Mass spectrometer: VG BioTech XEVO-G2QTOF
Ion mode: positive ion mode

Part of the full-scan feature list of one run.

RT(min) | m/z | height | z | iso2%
5.59 | 1205.453 | 6.8e2 | - | -
5.59 | 433.235 | 5.5e2 | - | -
5.59 | 706.340 | 5.7e2 | - | -
5.59 | 1086.491 | 7.3e2 | - | -
5.59 | 665.297 | 5.5e2 | - | -
5.59 | 643.382 | 1.1e3 | - | -
5.59 | 151.075 | 6.3e2 | - | -
5.59 | 421.270 | 5.6e2 | - | -
5.60 | 661.394 | 1.2e3 | - | -
5.60 | 505.264 | 7.6e2 | - | -
5.60 | 586.235 | 6.0e2 | - | -
5.60 | 625.254 | 1.2e3 | - | -
5.60 | 487.261 | 1.0e3 | - | -
5.60 | 201.163 | 8.5e2 | 1 | -
5.60 | 441.306 | 7.4e2 | - | -
5.60 | 706.349 | 1.1e3 | - | -
5.60 | 1085.460 | 9.0e2 | - | -
5.60 | 1183.434 | 8.8e2 | - | -
5.60 | 567.221 | 5.8e2 | - | -
5.60 | 707.351 | 8.4e2 | - | -
5.60 | 299.163 | 8.2e2 | - | -
5.60 | 633.401 | 8.1e2 | 1 | -
5.60 | 662.397 | 6.7e2 | - | -
5.60 | 643.278 | 6.7e2 | - | -
5.61 | 1122.518 | 7.7e2 | - | -
5.61 | 421.277 | 6.2e2 | - | -
5.61 | 643.257 | 5.7e2 | - | -
5.62 | 643.393 | 5.7e2 | - | -
5.62 | 643.269 | 9.8e2 | - | -
5.62 | 423.286 | 7.3e2 | - | -
5.62 | 706.335 | 5.7e2 | - | -
5.63 | 1071.498 | 6.9e2 | 1 | -
5.63 | 301.221 | 6.0e2 | - | -
5.63 | 595.239 | 1.9e3 | - | -
5.63 | 575.281 | 7.9e2 | - | -
5.63 | 487.269 | 5.6e2 | - | -
5.63 | 478.263 | 1.2e3 | 1 | -
5.63 | 149.132 | 1.1e3 | - | -
5.63 | 281.175 | 9.1e2 | - | -
5.63 | 435.247 | 1.1e3 | - | -
5.64 | 455.273 | 5.8e2 | - | -
5.64 | 722.348 | 1.2e3 | - | -
5.64 | 233.188 | 7.3e2 | - | -
5.64 | 1202.444 | 5.6e2 | - | -
5.64 | 435.253 | 1.3e3 | - | -
5.64 | 483.311 | 1.1e3 | - | -
5.64 | 643.385 | 9.7e2 | 1 | -
5.64 | 111.020 | 8.8e2 | - | -
5.64 | 719.328 | 7.8e2 | - | -
5.64 | 451.238 | 6.1e2 | - | -
5.65 | 547.201 | 6.6e2 | - | -
5.65 | 1071.523 | 5.8e2 | - | -
5.65 | 203.179 | 2.0e3 | 1 | -
5.65 | 423.292 | 1.8e3 | 1 | -
5.65 | 705.334 | 1.2e3 | - | -
5.65 | 221.190 | 1.0e3 | 1 | -
5.66 | 533.220 | 1.3e3 | - | -
5.66 | 158.962 | 8.5e2 | - | -
5.66 | 576.289 | 5.7e2 | - | -
5.66 | 454.266 | 1.5e3 | - | -
5.66 | 127.039 | 8.9e2 | - | -
5.66 | 219.175 | 8.2e2 | 1 | -
5.66 | 439.285 | 7.6e2 | - | -
5.66 | 471.276 | 6.6e2 | - | -
5.66 | 576.300 | 6.3e2 | - | -
5.67 | 594.310 | 1.6e3 | 1 | -
5.67 | 1235.563 | 1.5e3 | - | -
5.67 | 409.138 | 6.4e2 | - | -
5.67 | 391.121 | 6.3e2 | - | -
5.67 | 391.125 | 7.5e2 | - | -
5.67 | 409.133 | 6.5e2 | - | -
5.67 | 158.959 | 6.3e2 | - | -
5.67 | 187.060 | 1.0e3 | - | -
5.67 | 625.250 | 8.6e2 | 1 | -
5.67 | 408.305 | 5.8e2 | - | -
5.67 | 444.318 | 5.8e2 | - | -
5.67 | 201.164 | 7.4e2 | - | -
5.67 | 1073.531 | 7.2e2 | - | -
5.68 | 201.166 | 5.8e2 | - | -
5.68 | 425.305 | 1.8e3 | - | -
5.68 | 535.241 | 1.2e3 | - | -
5.68 | 188.201 | 9.5e2 | - | -
5.68 | 1103.474 | 7.5e2 | - | -
5.68 | 205.070 | 1.3e3 | - | -
5.68 | 1236.573 | 8.9e2 | 1 | -
5.68 | 283.166 | 7.3e2 | - | -
5.68 | 625.263 | 6.9e2 | - | -
5.69 | 520.289 | 7.0e2 | - | -
5.69 | 450.232 | 6.8e2 | - | -
5.69 | 365.137 | 6.0e2 | - | -
5.69 | 503.269 | 5.5e2 | - | -
5.69 | 426.307 | 5.9e2 | - | -
5.69 | 1235.578 | 1.1e3 | - | -
5.69 | 1104.495 | 9.0e2 | - | -
5.69 | 408.298 | 7.5e2 | 1 | -
5.69 | 467.315 | 7.0e2 | 1 | -
5.70 | 548.321 | 1.2e3 | - | -
5.70 | 450.237 | 9.5e2 | - | -
5.70 | 990.528 | 2.0e3 | - | -
5.70 | 568.217 | 7.2e2 | - | -
5.70 | 317.175 | 1.3e3 | - | -
5.70 | 1103.467 | 7.6e2 | - | -
5.70 | 549.209 | 7.5e2 | - | -
5.71 | 468.246 | 1.0e3 | - | -
5.71 | 431.219 | 6.1e2 | - | -
5.71 | 1271.638 | 5.7e2 | - | -
5.71 | 784.401 | 8.6e2 | - | -
5.71 | 991.530 | 7.2e2 | - | -
5.71 | 459.316 | 7.1e2 | - | -
5.71 | 281.154 | 1.5e3 | 1 | -
5.71 | 1251.618 | 1.0e3 | 1 | -
5.71 | 969.500 | 8.4e2 | 1 | -
5.71 | 709.382 | 7.6e2 | - | -
5.71 | 520.291 | 7.5e2 | - | -
5.71 | 273.221 | 7.1e2 | - | -
5.71 | 151.075 | 6.2e2 | - | -
5.71 | 1333.624 | 6.2e2 | - | -
5.71 | 381.140 | 5.7e2 | - | -
5.71 | 1073.493 | 5.7e2 | - | -
5.71 | 1069.484 | 5.4e2 | - | -
5.71 | 1170.469 | 9.1e2 | - | -
5.71 | 987.529 | 5.5e2 | - | -
5.71 | 425.302 | 1.5e3 | - | -
5.71 | 1270.652 | 1.1e3 | 1 | 19
5.71 | 1333.590 | 1.1e3 | - | -
5.71 | 171.090 | 6.1e2 | - | -
5.71 | 569.231 | 5.5e2 | - | -
5.71 | 987.506 | 1.2e3 | 1 | -
5.71 | 1334.629 | 7.0e2 | 1 | -
5.71 | 971.504 | 6.8e2 | - | -
5.71 | 503.263 | 6.4e2 | - | -
5.71 | 273.225 | 6.3e2 | - | -
5.72 | 784.414 | 1.7e3 | 1 | -
5.72 | 749.373 | 1.3e3 | 1 | -
5.72 | 1269.638 | 1.9e3 | 1 | -
5.72 | 671.343 | 1.7e3 | 1 | -
5.72 | 459.309 | 8.3e2 | - | -
5.72 | 1253.648 | 7.3e2 | - | -
5.72 | 703.327 | 1.1e3 | - | -
5.72 | 653.331 | 1.0e3 | 1 | -
5.72 | 805.341 | 9.8e2 | - | -
5.72 | 253.194 | 7.2e2 | 1 | -
5.74 | 415.227 | 8.9e2 | - | -
5.74 | 231.049 | 6.9e2 | - | -
5.74 | 255.211 | 1.2e3 | - | -
5.74 | 501.320 | 1.1e3 | - | -
5.74 | 273.221 | 8.2e2 | - | -
5.74 | 602.316 | 7.7e2 | - | -
5.74 | 416.247 | 6.3e2 | - | -
5.75 | 1169.494 | 5.9e2 | - | -
5.75 | 583.220 | 7.8e2 | - | -
5.75 | 590.292 | 6.8e2 | - | -
5.75 | 989.539 | 1.1e3 | 1 | -
5.75 | 171.104 | 5.8e2 | - | -
5.76 | 459.309 | 6.1e2 | - | -
5.76 | 590.280 | 1.3e3 | - | -
5.76 | 708.377 | 9.4e2 | - | -
5.76 | 1351.617 | 1.7e3 | - | -
5.76 | 602.259 | 5.9e2 | - | -
5.77 | 201.164 | 7.9e2 | - | -
5.77 | 443.316 | 6.3e2 | - | -
5.77 | 583.231 | 6.1e2 | - | -
5.77 | 1035.484 | 1.4e3 | - | -
5.77 | 301.217 | 1.9e3 | 1 | -
5.77 | 465.228 | 8.5e2 | 1 | -
5.77 | 267.173 | 8.0e2 | - | -
5.77 | 1333.582 | 6.6e2 | - | -
5.77 | 1018.493 | 6.4e2 | - | -
5.77 | 1036.475 | 1.3e3 | - | -
5.77 | 249.185 | 9.9e2 | - | -
5.77 | 591.286 | 6.1e2 | - | -
5.77 | 1097.404 | 5.7e2 | - | -
5.78 | 534.209 | 6.1e2 | - | -
5.78 | 735.296 | 6.0e2 | - | -
5.78 | 630.288 | 5.5e2 | - | -
5.78 | 365.143 | 6.2e2 | - | -
5.78 | 612.288 | 6.1e2 | - | -
5.78 | 533.199 | 1.9e3 | - | -
5.78 | 1351.599 | 8.6e2 | - | -
5.79 | 1116.449 | 8.4e2 | - | -
5.79 | 706.349 | 5.6e2 | - | -
5.79 | 551.227 | 1.1e3 | - | -
5.79 | 1085.489 | 1.0e3 | 1 | -
5.79 | 471.272 | 9.0e2 | - | -
5.79 | 1092.505 | 5.9e2 | - | -
5.79 | 1091.527 | 1.7e3 | - | -
5.79 | 397.216 | 8.6e2 | - | -
5.79 | 1352.630 | 8.4e2 | - | -
5.79 | 1088.501 | 8.5e2 | - | -
5.79 | 485.252 | 8.5e2 | - | -
5.79 | 297.185 | 7.8e2 | - | -
5.79 | 453.255 | 7.2e2 | - | -
5.79 | 623.189 | 5.5e2 | - | -
5.79 | 217.196 | 1.0e3 | - | -
5.79 | 465.220 | 7.7e2 | - | -
5.79 | 1334.602 | 5.6e2 | - | -
5.80 | 434.241 | 2.1e3 | - | -
5.80 | 765.365 | 1.5e3 | - | -
5.80 | 471.265 | 1.0e3 | - | -
5.80 | 235.205 | 8.3e2 | - | -
5.80 | 1000.469 | 8.3e2 | - | -
5.80 | 567.174 | 6.5e2 | - | -
5.80 | 1099.427 | 6.3e2 | - | -
5.80 | 570.232 | 1.9e3 | - | -
5.80 | 630.291 | 5.6e2 | - | -
5.80 | 1154.443 | 5.8e2 | - | -
5.80 | 1115.435 | 2.1e3 | - | -
5.80 | 1173.488 | 1.4e3 | - | -
5.80 | 416.231 | 1.3e3 | 1 | -
5.80 | 431.223 | 9.5e2 | - | -
5.80 | 125.060 | 7.5e2 | - | -
5.80 | 269.227 | 5.6e2 | - | -
5.80 | 1349.595 | 1.3e3 | - | -
5.80 | 919.505 | 7.7e2 | - | -
5.80 | 201.167 | 5.6e2 | - | -
5.81 | 1097.425 | 2.0e3 | 1 | -
5.81 | 1135.449 | 1.8e3 | 1 | -
5.81 | 1085.478 | 8.6e2 | - | -
5.81 | 1000.446 | 8.3e2 | - | -
5.81 | 1331.592 | 6.8e2 | 1 | -
5.81 | 999.457 | 1.9e3 | - | -
5.81 | 171.091 | 1.0e3 | - | -
5.81 | 467.244 | 9.6e2 | - | -
5.81 | 287.237 | 9.2e2 | - | -
5.81 | 1350.590 | 6.0e2 | - | -
5.81 | 735.307 | 2.0e3 | - | -
5.81 | 705.351 | 2.0e3 | 1 | -
5.81 | 937.511 | 1.1e3 | 1 | 16
5.81 | 1403.586 | 5.6e2 | 1 | -
5.81 | 1116.440 | 1.3e3 | - | -
5.81 | 1087.475 | 9.0e2 | - | -
5.81 | 217.193 | 8.5e2 | - | -
5.81 | 1333.604 | 7.5e2 | - | -
5.81 | 471.268 | 8.2e2 | - | -
5.82 | 124.084 | 1.0e3 | - | -
5.82 | 602.265 | 8.7e2 | - | -
5.82 | 431.217 | 7.4e2 | - | -
5.82 | 363.126 | 6.6e2 | - | -
5.82 | 284.175 | 5.8e2 | - | -
5.82 | 107.085 | 1.0e3 | - | -
5.82 | 955.522 | 9.0e2 | - | -
5.82 | 397.221 | 8.1e2 | - | -
5.82 | 1352.618 | 6.2e2 | 1 | 28
5.82 | 1154.464 | 9.6e2 | - | -
5.82 | 1098.424 | 9.3e2 | - | -
5.82 | 602.257 | 6.4e2 | - | -
5.82 | 1136.463 | 5.5e2 | - | -
5.83 | 570.231 | 2.1e3 | 1 | -
5.83 | 736.310 | 9.8e2 | - | -
5.83 | 956.525 | 6.3e2 | - | -
5.83 | 1018.472 | 1.6e3 | - | -
5.83 | 363.133 | 5.6e2 | - | -
5.83 | 1037.486 | 1.3e3 | 1 | -
5.83 | 151.075 | 1.1e3 | - | -
5.83 | 1404.104 | 7.3e2 | - | -
5.83 | 431.224 | 5.6e2 | - | -
5.83 | 955.505 | 7.5e2 | - | -
5.83 | 1352.620 | 5.8e2 | - | -
5.83 | 301.180 | 2.0e3 | - | -
5.83 | 974.535 | 1.1e3 | - | -
5.83 | 1413.099 | 8.8e2 | 2 | -
5.83 | 1074.531 | 6.7e2 | - | -
5.84 | 1134.485 | 1.1e3 | - | -
5.84 | 1018.488 | 9.8e2 | - | -
5.84 | 1056.483 | 6.4e2 | - | -
5.84 | 442.307 | 6.1e2 | - | -
5.84 | 1173.517 | 7.5e2 | - | -
5.84 | 1462.582 | 5.8e2 | - | -
5.84 | 705.339 | 8.8e2 | - | -
5.84 | 938.516 | 8.0e2 | - | -
5.84 | 937.521 | 7.9e2 | - | -
5.84 | 1154.469 | 7.5e2 | - | -
5.84 | 999.473 | 6.2e2 | - | -
5.84 | 602.264 | 1.0e3 | - | -
5.85 | 1017.464 | 1.9e3 | - | -
5.85 | 1074.507 | 1.1e3 | 1 | -
5.85 | 974.556 | 7.8e2 | - | -
5.85 | 991.542 | 6.8e2 | 1 | -
5.85 | 1414.085 | 5.6e2 | - | -
5.85 | 1169.968 | 1.2e3 | 1 | -
5.85 | 449.228 | 7.4e2 | - | -
5.85 | 423.289 | 5.9e2 | - | -
5.85 | 956.523 | 5.5e2 | - | -
5.85 | 319.190 | 1.5e3 | - | -
5.85 | 1019.473 | 6.7e2 | - | -
5.85 | 1412.592 | 6.5e2 | - | -
5.85 | 533.219 | 1.0e3 | - | -
5.85 | 623.197 | 6.0e2 | - | -
5.85 | 965.376 | 5.6e2 | - | -
5.86 | 574.281 | 8.9e2 | - | -
5.86 | 467.244 | 5.8e2 | - | -
5.86 | 284.172 | 5.7e2 | - | -
5.86 | 1404.079 | 5.5e2 | - | -
5.86 | 504.295 | 6.9e2 | - | -
5.86 | 1115.454 | 5.8e2 | - | -
5.86 | 1160.957 | 5.7e2 | - | -
5.86 | 973.530 | 1.3e3 | - | -
5.87 | 533.198 | 6.4e2 | - | -
5.87 | 467.230 | 5.8e2 | - | -
5.87 | 423.290 | 5.5e2 | - | -
5.87 | 574.284 | 1.4e3 | - | -
5.87 | 551.219 | 8.9e2 | - | -
5.87 | 453.257 | 8.2e2 | - | -
5.87 | 467.238 | 1.0e3 | - | -
5.87 | 623.198 | 8.1e2 | 1 | -
5.87 | 284.175 | 7.6e2 | - | -
5.88 | 1135.467 | 1.1e3 | - | -
5.88 | 1056.504 | 6.5e2 | - | -
5.88 | 937.525 | 7.5e2 | - | -
5.88 | 532.325 | 7.2e2 | - | -
5.88 | 265.159 | 1.8e3 | - | -
5.88 | 203.179 | 1.2e3 | 1 | -
5.88 | 736.305 | 5.7e2 | - | -
5.88 | 171.091 | 1.0e3 | - | -
5.89 | 471.270 | 1.6e3 | - | -
5.89 | 643.379 | 6.4e2 | - | -
5.89 | 431.222 | 1.1e3 | - | -
5.89 | 533.216 | 7.0e2 | - | -
5.89 | 382.150 | 5.6e2 | - | -
5.89 | 267.175 | 7.6e2 | - | -
5.89 | 284.172 | 7.0e2 | - | -
5.90 | 467.245 | 1.1e3 | - | -
5.90 | 435.253 | 1.0e3 | 1 | -
5.90 | 1135.444 | 7.4e2 | - | -
5.90 | 453.263 | 1.2e3 | 1 | -
5.90 | 382.136 | 8.7e2 | - | -
5.90 | 467.228 | 6.9e2 | - | -
5.90 | 623.182 | 6.2e2 | - | -
5.90 | 630.293 | 6.0e2 | - | -
5.90 | 1173.493 | 7.3e2 | - | -
5.90 | 471.285 | 5.8e2 | - | -
5.90 | 1037.482 | 5.5e2 | - | -
5.91 | 433.242 | 1.3e3 | 1 | -
5.91 | 735.314 | 6.6e2 | - | -
5.91 | 705.349 | 6.4e2 | 1 | -
5.91 | 1055.511 | 8.6e2 | 1 | -
5.91 | 217.195 | 6.6e2 | - | -
5.91 | 269.228 | 5.6e2 | - | -
5.92 | 171.095 | 6.3e2 | - | -
5.92 | 1133.461 | 8.6e2 | - | -
5.92 | 535.287 | 6.8e2 | - | -
5.92 | 1134.430 | 7.3e2 | - | -
5.92 | 535.294 | 6.1e2 | 1 | -
5.92 | 1054.508 | 6.8e2 | - | -
5.92 | 450.240 | 6.0e2 | - | -
5.93 | 452.254 | 9.2e2 | - | -
5.93 | 201.163 | 7.9e2 | - | -
5.93 | 269.226 | 7.9e2 | - | -
5.93 | 453.265 | 6.7e2 | - | -
5.94 | 550.229 | 8.3e2 | - | -
5.94 | 602.274 | 7.1e2 | - | -
5.94 | 1071.488 | 1.1e3 | - | -
5.94 | 485.261 | 6.4e2 | - | -
5.94 | 441.295 | 5.7e2 | - | -
5.95 | 501.245 | 5.7e2 | - | -
5.95 | 433.231 | 1.0e3 | - | -
5.95 | 452.246 | 6.5e2 | - | -
5.95 | 301.217 | 8.5e2 | - | -
5.95 | 219.175 | 5.7e2 | - | -
5.95 | 279.233 | 1.2e3 | - | -
5.95 | 453.261 | 6.2e2 | - | -
5.96 | 530.314 | 1.0e3 | - | -
5.96 | 301.213 | 7.7e2 | 1 | -
5.96 | 602.300 | 6.1e2 | - | -
5.97 | 530.309 | 1.2e3 | - | -
5.97 | 284.174 | 7.4e2 | - | -
5.97 | 433.238 | 9.3e2 | - | -
5.98 | 574.284 | 7.7e2 | - | -
5.98 | 502.280 | 1.3e3 | - | -
5.98 | 459.316 | 1.1e3 | - | -
5.98 | 405.279 | 8.2e2 | - | -
5.99 | 439.284 | 1.3e3 | - | -
5.99 | 423.290 | 1.3e3 | - | -
5.99 | 459.310 | 1.4e3 | 1 | 9
5.99 | 269.227 | 8.2e2 | - | -
6.00 | 287.237 | 5.6e2 | - | -
6.00 | 707.370 | 5.5e2 | - | -
6.00 | 201.164 | 8.2e2 | - | -
6.00 | 568.238 | 6.5e2 | - | -
6.01 | 969.502 | 9.5e2 | - | -
6.02 | 287.238 | 6.0e2 | - | -
6.02 | 469.256 | 6.2e2 | 1 | -
6.02 | 431.220 | 1.1e3 | - | -
6.02 | 451.241 | 7.5e2 | - | -
6.02 | 1087.496 | 1.1e3 | 1 | -
6.03 | 521.291 | 7.2e2 | - | -
6.03 | 439.282 | 6.0e2 | - | -
6.03 | 468.245 | 1.1e3 | - | -
6.03 | 969.518 | 8.5e2 | - | -
6.03 | 1088.489 | 7.0e2 | - | -
6.03 | 546.303 | 7.2e2 | - | -
6.03 | 217.121 | 6.6e2 | - | -
6.04 | 970.502 | 9.2e2 | 1 | -
6.04 | 1087.479 | 9.0e2 | - | -
6.04 | 263.148 | 6.4e2 | - | -
6.04 | 291.604 | 1.1e3 | - | -
6.04 | 987.510 | 1.1e3 | 1 | 44
6.04 | 782.351 | 6.5e2 | 1 | 26
6.04 | 318.181 | 5.8e2 | - | -
6.04 | 1044.479 | 1.4e3 | - | -
